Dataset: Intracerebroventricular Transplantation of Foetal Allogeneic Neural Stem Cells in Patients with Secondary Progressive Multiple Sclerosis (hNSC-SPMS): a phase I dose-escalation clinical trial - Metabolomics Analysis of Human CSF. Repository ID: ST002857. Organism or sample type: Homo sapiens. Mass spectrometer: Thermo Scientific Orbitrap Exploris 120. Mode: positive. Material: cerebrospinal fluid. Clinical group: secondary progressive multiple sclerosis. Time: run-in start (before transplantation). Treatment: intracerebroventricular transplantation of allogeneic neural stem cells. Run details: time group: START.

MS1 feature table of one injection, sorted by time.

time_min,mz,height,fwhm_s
3.70,587.465,9.6e4,2
3.70,769.167,8.3e4,3
3.70,188.092,6.1e4,3
3.70,788.181,5.3e5,4
3.70,389.112,4.7e5,3
3.70,746.189,3.1e5,3
3.70,751.143,1.1e5,4
3.71,87.092,6.4e5,2
3.71,415.037,8.2e4,4
3.71,578.142,8.0e4,2
3.71,523.133,7.4e4,4
3.71,803.248,5.9e5,4
3.72,597.224,9.6e4,2
3.72,792.248,7.3e4,2
3.73,217.105,1.2e5,4
3.74,777.136,3.0e5,2
3.74,779.136,1.5e5,1
3.74,732.223,1.0e5,1
3.74,799.118,5.8e4,2
3.74,780.192,6.6e5,2
3.74,170.096,1.3e5,3
3.74,746.154,1.1e5,2
3.74,808.224,8.9e4,2
3.74,790.140,7.6e4,1
3.74,810.220,5.5e4,1
3.74,82.053,4.1e4,2
3.74,124.087,7.0e5,1
3.74,83.060,6.5e5,1
3.74,113.071,6.0e5,4
3.74,807.128,4.0e4,1
3.74,632.191,3.9e4,2
3.75,745.154,1.2e5,2
3.75,100.112,5.9e4,4
3.75,924.271,5.0e4,3
3.75,727.144,5.0e4,1
3.75,174.128,1.8e5,5
3.75,934.203,6.8e4,3
3.75,611.184,4.8e4,3
3.76,229.141,6.4e4,16
3.76,842.155,4.6e4,3
